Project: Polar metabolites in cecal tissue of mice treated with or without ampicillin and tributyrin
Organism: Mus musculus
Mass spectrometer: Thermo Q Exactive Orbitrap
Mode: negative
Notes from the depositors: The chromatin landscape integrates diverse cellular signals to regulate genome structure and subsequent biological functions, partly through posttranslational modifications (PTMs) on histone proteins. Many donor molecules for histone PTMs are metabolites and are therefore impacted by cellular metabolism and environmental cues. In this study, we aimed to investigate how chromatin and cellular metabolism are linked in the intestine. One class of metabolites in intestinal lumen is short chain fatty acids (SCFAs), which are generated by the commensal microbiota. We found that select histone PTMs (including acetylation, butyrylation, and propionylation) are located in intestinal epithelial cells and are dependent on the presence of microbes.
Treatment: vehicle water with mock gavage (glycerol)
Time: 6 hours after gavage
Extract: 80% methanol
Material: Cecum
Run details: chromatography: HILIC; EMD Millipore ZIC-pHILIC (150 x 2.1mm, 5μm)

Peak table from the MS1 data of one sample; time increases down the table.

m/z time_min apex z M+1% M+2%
204.124 2.86 2.6e5 - - -
257.139 2.86 2.6e5 - - -
157.087 2.86 2.5e5 - - -
185.082 2.86 2.4e5 - - -
127.076 2.86 2.3e5 - - -
91.022 2.86 2.3e5 - - -
277.129 2.86 2.3e5 - - -
87.009 2.86 2.3e5 - - -
325.202 2.86 2.1e5 - - -
131.071 2.86 2.1e5 - - -
360.239 2.86 2.1e5 - - -
282.138 2.86 2.0e5 - - -
199.098 2.86 1.9e5 - - -
275.150 2.86 1.9e5 - - -
73.014 2.86 1.9e5 - - -
217.108 2.86 1.9e5 - - -
185.028 2.86 1.9e5 - - -
331.249 2.86 1.8e5 - - -
436.283 2.86 1.7e5 - - -
189.113 2.86 1.7e5 - - -
173.082 2.86 1.6e5 - - -
162.056 2.86 1.6e5 - - -
202.108 2.86 1.6e5 - - -
259.119 2.86 1.6e5 - - -
187.061 2.86 1.6e5 - - -
243.124 2.86 1.5e5 - - -
213.077 2.86 1.5e5 - - -
267.133 2.86 1.5e5 - - -
289.129 2.86 1.5e5 - - -
225.113 2.86 1.4e5 - - -
269.045 2.86 1.4e5 - - -
211.134 2.86 1.4e5 - - -
118.904 2.86 1.3e5 - - -
227.092 2.86 1.3e5 - - -
409.236 2.86 1.2e5 - - -
116.907 2.86 1.2e5 - - -
127.001 2.86 1.2e5 - - -
110.025 2.86 1.2e5 - - -
328.249 2.86 1.2e5 - - -
285.126 2.86 1.2e5 - - -
203.093 2.86 1.2e5 - - -
200.129 2.86 1.1e5 - - -
199.061 2.86 1.1e5 - - -
245.103 2.86 1.1e5 - - -
285.207 2.86 1.1e5 - - -
255.066 2.86 1.1e5 - - -
291.145 2.86 1.0e5 - - -
61.008 2.86 1.0e5 - - -
315.174 2.86 1.0e5 - - -
269.139 2.86 9.9e4 - - -
183.103 2.86 9.7e4 - - -
183.066 2.86 9.6e4 - - -
241.144 2.86 9.5e4 - - -
369.228 2.86 9.0e4 - - -
184.098 2.86 8.8e4 - - -
345.228 2.86 8.6e4 - - -
243.087 2.86 8.4e4 - - -
231.087 2.86 7.7e4 - - -
258.171 2.86 7.6e4 - - -
152.072 2.86 7.2e4 - - -
229.144 2.86 6.9e4 - - -
233.103 2.86 6.8e4 - - -
172.098 2.86 6.8e4 - - -
315.183 2.86 6.8e4 - - -
371.244 2.86 6.8e4 - - -
78.959 2.86 6.8e4 - - -
275.114 2.86 6.5e4 - - -
335.223 2.86 6.5e4 - - -
247.072 2.86 6.4e4 - - -
257.176 2.86 6.3e4 - - -
245.139 2.86 6.1e4 - - -
223.109 2.86 5.9e4 - - -
211.061 2.86 5.8e4 - - -
155.035 2.86 5.7e4 - - -
140.072 2.86 5.6e4 - - -
97.066 2.86 5.3e4 - - -
283.155 2.86 4.9e4 - - -
111.045 2.86 4.4e4 - - -
267.160 2.86 4.4e4 - - -
256.155 2.86 4.1e4 - - -
247.119 2.86 4.0e4 - - -
303.218 2.86 3.9e4 - - -
97.030 2.86 3.8e4 - - -
165.056 2.86 3.6e4 - - -
349.202 2.86 3.4e4 - - -
217.072 2.86 3.1e4 - - -
621.305 2.87 3.0e5 - - -
565.285 2.87 2.7e5 - - -
492.346 2.87 2.7e5 1 42 -
522.356 2.87 2.5e5 1 52 -
512.297 2.87 2.5e5 - - -
503.301 2.87 2.4e5 - - -
460.284 2.87 2.1e5 1 46 -
466.294 2.87 2.1e5 - - -
535.273 2.87 2.1e5 1 20 -
551.268 2.87 1.9e5 1 36 -
483.151 2.87 1.9e5 - - -
450.299 2.87 1.8e5 - - -
537.290 2.87 1.7e5 - - -
608.357 2.87 1.7e5 - - -
563.268 2.87 1.5e5 - - -
496.304 2.87 1.4e5 - - -
544.269 2.87 1.4e5 - - -
468.249 2.87 1.3e5 - - -
872.602 2.87 1.2e5 - - -
471.244 2.87 1.1e5 - - -
490.329 2.87 1.1e5 - - -
562.315 2.87 1.0e5 - - -
492.310 2.87 9.5e4 - - -
552.331 2.87 9.0e4 - - -
617.273 2.87 9.0e4 - - -
678.435 2.87 8.8e4 - - -
567.299 2.87 8.6e4 - - -
678.399 2.87 8.5e4 - - -
495.296 2.87 8.5e4 - - -
457.236 2.87 7.9e4 - - -
650.368 2.87 7.7e4 - - -
622.336 2.87 7.3e4 - - -
598.373 2.87 7.0e4 - - -
585.306 2.87 6.8e4 - - -
459.274 2.87 6.3e4 - - -
102.056 2.89 2.5e5 - - -
186.113 2.89 7.2e4 - - -
96.970 2.89 6.6e4 - - -
226.108 2.89 6.5e4 - - -
99.009 2.89 4.6e4 - - -
117.056 2.89 4.1e4 - - -
690.328 2.90 2.6e5 1 30 -
629.358 2.90 1.5e5 - - -
494.362 2.90 1.4e5 - - -
544.306 2.90 1.2e5 - - -
615.308 2.90 8.0e4 - - -
570.321 2.90 5.3e4 - - -
520.377 2.90 5.2e4 - - -
672.469 2.90 5.0e4 - - -
702.375 2.90 4.8e4 - - -
116.072 2.92 7.9e4 - - -
282.252 2.92 3.7e4 - - -
141.019 2.92 3.5e4 - - -
280.236 2.92 2.9e4 - - -
301.238 2.92 2.9e4 - - -
779.581 2.93 5.6e4 - - -
697.481 2.93 4.1e4 1 67 -
873.671 2.93 3.8e4 - - -
170.082 2.95 7.5e4 - - -
143.035 2.95 6.1e4 - - -
123.902 2.95 4.6e4 - - -
105.961 2.95 3.0e4 - - -
791.596 2.96 3.5e4 - - -
856.662 2.96 3.0e4 - - -
652.457 2.96 2.9e4 - - -
134.895 2.98 1.5e5 - - -
61.008 2.98 1.0e5 - - -
122.036 2.98 8.1e4 - - -
108.057 2.98 4.7e4 - - -
136.892 2.98 4.6e4 - - -
90.028 2.98 2.9e4 - - -
92.007 2.98 2.8e4 - - -
702.539 2.99 2.9e4 - - -
166.054 3.01 2.7e5 - - -
169.098 3.01 2.3e5 - - -
156.067 3.01 6.2e4 - - -
88.988 3.01 3.1e4 - - -
753.563 3.02 6.1e4 1 52 27
455.191 3.02 4.5e4 - - -
794.572 3.02 4.4e4 - - -
128.035 3.04 2.1e5 - - -
66.010 3.04 1.6e5 - - -
188.093 3.04 4.5e4 - - -
84.020 3.04 4.0e4 - - -
227.067 3.04 3.1e4 - - -
151.062 3.04 3.0e4 - - -
113.036 3.04 3.0e4 - - -
125.024 3.04 2.9e4 - - -
729.564 3.05 6.0e4 1 37 11
91.030 3.07 2.7e5 - - -
97.041 3.07 1.8e5 - - -
61.008 3.07 1.3e5 - - -
96.057 3.07 6.6e4 - - -
161.083 3.07 6.2e4 - - -
93.009 3.07 6.1e4 - - -
170.997 3.07 3.8e4 - - -
162.078 3.07 3.7e4 - - -
164.047 3.07 3.7e4 - - -
160.052 3.07 3.6e4 - - -
135.031 3.07 3.4e4 - - -
133.041 3.07 3.2e4 - - -
115.015 3.07 3.1e4 - - -
174.078 3.07 3.1e4 - - -
213.089 3.07 3.0e4 - - -
160.063 3.07 3.0e4 - - -
120.020 3.07 2.9e4 - - -
164.083 3.07 2.8e4 - - -
483.222 3.08 4.1e4 1 33 -
457.226 3.08 2.8e4 1 34 -
170.021 3.10 2.2e5 - - -
146.046 3.10 4.2e4 - - -
117.929 3.10 4.1e4 - - -
84.991 3.13 7.0e4 - - -
108.996 3.13 3.5e4 - - -
